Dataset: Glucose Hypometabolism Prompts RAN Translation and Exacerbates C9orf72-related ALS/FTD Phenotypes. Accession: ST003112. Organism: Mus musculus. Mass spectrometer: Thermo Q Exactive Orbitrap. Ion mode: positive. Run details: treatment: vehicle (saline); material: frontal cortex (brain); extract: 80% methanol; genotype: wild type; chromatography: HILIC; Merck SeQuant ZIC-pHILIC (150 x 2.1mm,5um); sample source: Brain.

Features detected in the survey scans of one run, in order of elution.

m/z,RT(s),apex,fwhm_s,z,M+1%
232.169,710,2.1e4,9,-,-
250.997,712,1.1e5,13,-,-
148.055,712,1.1e5,14,-,-
238.091,712,9.6e4,51,-,-
394.026,712,8.2e4,13,-,-
262.091,712,3.7e4,38,-,-
324.044,712,2.7e4,12,-,-
242.076,713,3.4e5,11,1,11
253.007,713,2.0e5,13,-,-
261.119,713,1.2e5,13,-,-
292.112,713,1.2e5,14,-,-
257.148,713,6.2e4,121,-,-
346.125,713,5.7e4,11,-,-
172.096,713,3.9e4,10,-,-
176.961,713,3.8e4,13,-,-
370.050,713,3.3e4,10,-,-
100.039,713,2.6e4,11,-,-
191.010,714,8.2e4,13,-,-
157.097,714,5.1e4,368,-,-
701.094,714,4.9e4,13,-,-
280.101,715,2.5e5,40,-,-
317.073,715,1.7e5,12,-,-
176.045,715,1.3e5,13,-,-
209.020,715,1.2e5,12,-,-
255.063,715,8.1e4,11,-,-
272.979,715,7.5e4,12,-,-
568.135,715,6.8e4,10,-,-
206.065,715,6.2e4,14,-,-
177.086,715,5.9e4,26,-,-
137.065,715,5.8e4,256,-,-
112.112,715,5.5e4,119,-,-
269.073,715,4.7e4,8,-,-
209.058,715,4.5e4,11,-,-
226.118,715,4.3e4,40,-,-
339.068,715,3.1e4,7,-,-
150.058,715,3.1e4,43,-,-
177.032,715,3.0e4,25,-,-
262.067,715,2.9e4,6,-,-
136.021,715,2.6e4,29,-,-
134.027,715,2.6e4,6,-,-
230.041,717,1.7e5,17,-,-
187.071,717,1.4e5,11,-,-
126.127,717,1.3e5,374,-,-
250.091,717,9.1e4,10,-,-
582.058,717,8.6e4,11,-,-
323.108,717,5.5e4,16,-,-
331.075,717,4.6e4,18,-,-
267.096,717,4.0e4,10,-,-
339.055,717,3.8e4,8,-,-
135.041,717,3.6e4,13,-,-
162.021,717,3.1e4,11,-,-
108.068,717,2.8e4,98,-,-
106.049,718,2.8e5,14,-,-
175.071,718,2.5e5,16,-,-
122.096,718,1.9e5,466,-,-
157.060,718,1.9e5,16,-,-
262.138,718,1.8e5,8,-,-
140.106,718,1.5e5,365,-,-
276.154,718,1.5e5,10,-,-
182.063,718,1.4e5,11,-,-
217.081,718,1.3e5,18,-,-
684.253,718,1.1e5,26,1,32
74.023,718,1.0e5,16,-,-
564.096,718,9.5e4,12,-,-
245.056,718,7.0e4,11,-,-
267.023,718,7.0e4,10,-,-
260.033,718,6.5e4,10,-,-
257.088,718,6.3e4,14,-,-
162.123,718,6.0e4,37,-,-
304.078,718,5.7e4,12,-,-
156.026,718,5.3e4,10,-,-
259.091,718,4.0e4,8,-,-
182.081,718,2.8e4,55,-,-
159.076,718,2.7e4,32,-,-
240.060,718,2.1e4,6,-,-
276.013,719,2.3e5,10,-,-
199.034,719,1.5e5,12,-,-
254.031,719,1.0e5,11,-,-
241.985,719,9.6e4,13,-,-
297.980,719,8.4e4,11,-,-
184.027,719,8.1e4,10,-,-
193.081,719,8.0e4,16,-,-
389.047,719,7.2e4,12,-,-
79.989,719,7.0e4,13,-,-
210.075,719,7.0e4,12,-,-
466.061,719,6.4e4,8,-,-
132.065,719,6.2e4,361,-,-
186.185,719,5.5e4,360,-,-
296.054,719,5.4e4,16,-,-
120.080,719,5.3e4,146,-,-
212.031,719,4.3e4,18,-,-
289.078,719,3.8e4,10,-,-
550.107,719,3.7e4,8,-,-
204.122,719,3.2e4,32,-,-
273.118,719,3.1e4,7,-,-
187.180,719,3.1e4,336,-,-
279.117,719,3.1e4,27,-,-
198.024,720,1.6e5,11,-,-
177.052,720,8.0e4,16,-,-
198.052,720,7.5e4,8,-,-
308.075,720,6.1e4,27,-,-
164.143,720,5.0e4,371,-,-
308.066,720,3.5e4,18,-,-
389.130,720,3.5e4,11,-,-
198.029,721,3.1e5,6,-,-
304.160,721,1.7e5,10,-,-
176.048,721,1.3e5,10,-,-
122.027,721,1.1e5,19,-,-
309.164,721,9.8e4,22,-,-
285.120,721,9.8e4,24,-,-
108.080,721,9.5e4,374,-,-
122.081,721,6.5e4,26,-,-
353.990,721,6.2e4,10,-,-
290.133,721,5.8e4,10,-,-
239.031,721,5.6e4,13,-,-
126.091,721,5.4e4,38,-,-
185.114,721,5.3e4,22,-,-
156.065,721,3.3e4,25,-,-
392.286,721,3.2e4,360,-,-
154.049,721,2.8e4,17,-,-
140.034,721,2.4e4,19,-,-
212.042,722,1.5e5,10,-,-
500.089,722,9.7e4,10,-,-
257.041,722,6.6e4,12,-,-
213.047,722,5.8e4,10,-,-
194.048,722,5.0e4,12,-,-
228.122,722,4.8e4,58,-,-
346.159,722,4.3e4,18,-,-
297.033,722,4.0e4,8,-,-
278.097,722,2.8e4,8,-,-
255.028,722,2.2e4,12,-,-
342.068,724,1.3e5,13,-,-
219.097,724,1.2e5,13,-,-
347.024,724,9.3e4,12,-,-
484.274,724,4.1e4,14,-,-
263.123,724,3.1e4,7,-,-
139.122,724,3.0e4,18,-,-
221.076,725,1.5e5,17,-,-
185.164,725,1.3e5,404,-,-
400.242,725,9.5e4,37,1,23
615.152,725,8.4e4,13,-,-
248.086,725,6.8e4,18,-,-
506.012,725,4.7e4,13,-,-
198.075,725,3.7e4,13,-,-
130.061,725,3.0e4,29,-,-
246.133,725,2.6e4,8,-,-
239.138,726,1.5e5,273,-,-
395.066,726,9.9e4,18,-,-
569.054,726,6.1e4,13,-,-
127.050,726,4.7e4,375,-,-
263.106,726,4.4e4,28,-,-
256.164,726,4.0e4,32,-,-
130.122,726,2.8e4,336,-,-
148.073,726,2.8e4,19,-,-
216.086,727,3.1e5,12,1,10
450.017,727,2.9e5,12,1,9
205.154,727,2.8e5,17,1,13
220.018,727,2.5e5,24,-,-
383.216,727,4.1e4,44,-,-
324.127,727,4.0e4,11,-,-
319.123,727,3.7e4,18,-,-
855.062,727,2.6e4,7,-,-
611.182,727,2.1e4,10,-,-
206.077,729,7.8e4,66,-,-
357.054,729,5.5e4,11,-,-
214.179,729,3.8e4,294,-,-
394.126,729,3.4e4,13,-,-
245.041,729,3.4e4,11,-,-
255.100,729,3.1e4,6,-,-
227.114,729,2.9e4,11,-,-
126.102,729,2.4e4,11,-,-
338.075,730,1.3e5,14,-,-
296.096,730,1.0e5,37,-,-
285.068,730,9.4e4,11,-,-
346.039,730,5.5e4,11,-,-
235.992,730,4.9e4,23,-,-
234.110,730,3.4e4,12,-,-
340.027,730,2.9e4,12,-,-
149.080,730,2.7e4,14,-,-
631.071,730,2.6e4,11,-,-
161.078,730,2.6e4,12,-,-
140.001,730,2.5e4,15,-,-
205.118,731,3.3e5,10,1,10
241.048,731,2.3e5,14,-,-
140.070,731,4.5e4,333,-,-
122.060,731,4.0e4,361,-,-
163.139,731,2.6e4,6,-,-
170.117,731,2.4e4,7,-,-
305.108,731,2.3e4,6,-,-
177.102,732,1.6e5,24,-,-
469.048,732,1.1e5,11,-,-
290.144,732,5.7e4,12,-,-
244.092,732,5.6e4,14,-,-
263.086,732,5.2e4,16,-,-
405.007,732,3.5e4,11,-,-
625.113,733,3.0e5,14,1,20
160.075,733,2.0e5,26,-,-
291.154,733,5.3e4,7,-,-
405.198,733,5.1e4,44,-,-
151.625,733,3.8e4,19,-,-
630.068,735,1.4e5,12,-,-
422.034,735,7.1e4,21,-,-
524.101,735,4.1e4,7,-,-
490.071,735,3.8e4,9,-,-
776.080,735,2.4e4,7,-,-
103.061,735,2.2e4,11,-,-
190.107,736,1.4e5,68,-,-
709.933,736,5.6e4,15,-,-
187.107,736,4.5e4,57,-,-
697.098,736,4.3e4,8,-,-
278.086,736,4.2e4,49,-,-
427.030,736,4.2e4,6,-,-
130.097,736,2.6e4,43,-,-
140.034,736,2.4e4,116,-,-
178.072,736,2.3e4,14,-,-
96.063,736,2.3e4,322,-,-
203.150,737,3.2e5,33,-,-
371.035,737,2.7e5,11,1,11
247.093,737,1.4e5,15,-,-
117.102,737,1.1e5,31,-,-
233.041,737,7.9e4,11,-,-
710.076,737,5.6e4,11,-,-
237.107,737,4.4e4,11,-,-
212.104,737,3.5e4,24,-,-
273.147,737,3.0e4,5,-,-
132.071,737,2.3e4,64,-,-
134.117,737,2.3e4,15,-,-
233.066,737,2.1e4,6,-,-
249.054,738,4.8e4,21,-,-
709.789,738,4.5e4,12,-,-
351.040,738,4.4e4,13,-,-
266.087,738,2.5e4,36,-,-
255.063,740,5.8e4,10,-,-
212.084,740,5.7e4,18,-,-
706.062,740,5.1e4,8,-,-
188.055,740,5.0e4,8,-,-
579.071,740,3.8e4,8,-,-
621.317,740,3.3e4,9,-,-
144.065,741,3.1e5,10,1,6
168.065,741,2.2e5,10,-,-
447.030,741,9.5e4,9,-,-
218.983,741,4.0e4,18,-,-
487.114,741,3.8e4,14,-,-
133.075,741,3.7e4,33,-,-
666.927,741,3.0e4,5,-,-
98.060,741,2.8e4,347,-,-
145.985,742,5.0e4,51,-,-
163.139,742,3.2e4,23,-,-
272.052,742,3.1e4,14,-,-
180.101,742,2.9e4,333,-,-
127.039,742,2.5e4,13,-,-
459.900,742,2.4e4,15,-,-
103.955,742,2.2e4,39,-,-
244.190,742,2.1e4,321,-,-
253.007,744,3.2e5,14,1,6
254.041,744,1.6e5,11,-,-
260.010,744,3.8e4,15,-,-
540.832,744,3.8e4,20,-,-
279.004,744,2.8e4,14,-,-
370.958,744,2.7e4,10,-,-
373.910,744,2.5e4,18,-,-
399.902,744,2.1e4,8,-,-
97.028,745,2.4e5,11,-,-
196.960,745,7.6e4,9,-,-
400.899,745,5.5e4,11,-,-
409.940,745,4.5e4,6,-,-
195.005,745,2.9e4,13,-,-
294.937,745,2.8e4,6,-,-
304.078,745,2.7e4,10,-,-
461.044,745,2.6e4,8,-,-
218.942,745,2.4e4,19,-,-
472.906,745,2.4e4,10,-,-
115.039,745,2.4e4,6,-,-
467.950,745,2.2e4,9,-,-
263.027,745,2.2e4,23,-,-
140.010,746,1.2e5,10,-,-
116.010,746,1.1e5,9,-,-
256.927,746,6.8e4,10,-,-
98.984,746,6.2e4,11,-,-
507.917,746,4.2e4,10,-,-
329.004,746,4.1e4,356,-,-
311.963,746,4.0e4,8,-,-
213.987,746,3.4e4,6,-,-
392.913,746,3.2e4,9,-,-
414.883,746,2.2e4,26,-,-
112.050,747,1.6e5,30,-,-
176.961,747,4.6e4,15,-,-
202.107,747,2.7e4,326,-,-
278.097,747,2.6e4,10,-,-
217.987,747,2.5e4,11,-,-
290.145,747,2.4e4,11,-,-
416.859,749,3.5e5,16,-,-
433.885,749,2.3e5,16,-,-
438.841,749,2.1e5,22,-,-
336.893,749,2.0e5,22,-,-
353.919,749,1.2e5,22,-,-
450.924,749,5.8e4,13,-,-
292.078,749,4.7e4,15,-,-
262.138,749,4.0e4,11,-,-
531.862,749,3.7e4,18,-,-
514.835,749,2.5e4,15,-,-
578.773,749,2.5e4,20,-,-
557.858,749,2.4e4,16,-,-
629.838,749,2.3e4,15,-,-
454.814,749,2.1e4,18,-,-
116.052,750,3.1e4,20,-,-
145.049,750,2.5e4,8,-,-
416.871,751,4.7e4,27,-,-
260.052,751,4.6e4,11,-,-
573.818,751,3.2e4,20,-,-
477.911,751,2.4e4,11,-,-
654.767,751,2.4e4,19,-,-
291.129,752,2.0e5,10,1,13
243.026,752,1.7e5,15,-,-
191.065,752,1.3e5,13,-,-
460.822,752,4.6e4,20,-,-
263.052,752,3.3e4,13,-,-
168.076,752,2.2e4,325,-,-
192.032,754,1.2e5,18,-,-
109.028,754,3.4e4,12,-,-
278.062,755,7.8e4,18,-,-
283.018,755,5.6e4,17,-,-
233.914,755,3.0e4,57,-,-
276.107,755,2.1e4,13,-,-
120.055,756,3.7e4,240,-,-
185.128,756,2.9e4,29,-,-
446.104,756,2.1e4,10,-,-
206.065,757,8.9e4,15,-,-
240.924,757,5.2e4,42,-,-
146.027,757,2.5e4,19,-,-
562.153,759,1.4e5,13,1,20
204.153,759,2.5e4,34,-,-
484.115,759,2.3e4,13,-,-
261.036,760,1.0e5,19,-,-
358.874,760,7.6e4,35,-,-
208.132,760,2.4e4,317,-,-
369.248,761,5.7e4,22,-,-
404.094,761,3.3e4,10,-,-
396.859,761,2.1e4,32,-,-
124.058,763,1.0e5,377,-,-
188.115,763,9.4e4,10,-,-
212.104,763,4.2e4,10,-,-
273.147,763,3.6e4,19,-,-
235.912,763,3.3e4,49,-,-
375.222,763,3.3e4,10,-,-
140.037,763,2.3e4,13,-,-
308.074,764,1.7e5,12,-,-
243.073,764,1.7e5,29,-,-
140.994,764,3.6e4,12,-,-
219.004,765,3.7e5,10,1,8
237.015,765,2.4e5,10,1,8
313.028,765,1.8e5,12,-,-
291.046,765,1.4e5,12,-,-
290.062,765,1.2e5,12,-,-
316.078,765,5.4e4,12,-,-
255.025,765,4.5e4,10,-,-
191.010,765,2.3e4,9,-,-
139.038,765,2.2e4,9,-,-
321.057,768,5.3e4,12,-,-
147.112,768,3.3e4,44,-,-
459.114,768,3.1e4,12,-,-
303.046,769,1.3e5,13,-,-
357.248,769,5.4e4,22,-,-
343.039,769,2.7e4,10,-,-
380.857,772,5.1e4,23,-,-
449.075,772,4.1e4,12,-,-
163.125,772,3.2e4,32,-,-
179.127,773,3.8e4,31,-,-
163.139,773,3.1e4,41,-,-
198.112,773,2.4e4,257,-,-
154.049,773,2.4e4,316,-,-
478.833,773,2.3e4,20,-,-
300.890,774,2.7e4,19,-,-
212.148,776,4.9e4,75,-,-
133.076,776,2.7e4,13,-,-
210.169,776,2.4e4,90,-,-
158.922,776,2.3e4,37,-,-
76.075,777,4.4e4,37,-,-
163.126,777,3.4e4,25,-,-
260.052,777,2.5e4,12,-,-
262.906,778,4.0e4,28,-,-
273.047,778,4.0e4,18,-,-
164.081,778,2.7e4,196,-,-
190.097,780,3.3e4,64,-,-
309.164,781,7.5e4,22,-,-
193.143,781,6.3e4,81,-,-
212.104,781,4.0e4,36,-,-
161.128,781,3.1e4,20,-,-
230.139,781,2.8e4,226,-,-
224.185,781,2.6e4,114,-,-
159.076,781,2.3e4,304,-,-
140.001,781,2.2e4,18,-,-
346.123,783,5.0e4,10,-,-
522.007,783,4.6e4,14,-,-
402.019,783,4.2e4,13,-,-
364.082,783,4.0e4,13,-,-
543.989,783,2.7e4,11,-,-
472.249,783,2.5e4,18,-,-
537.164,783,2.3e4,317,-,-
153.040,783,2.3e4,7,-,-
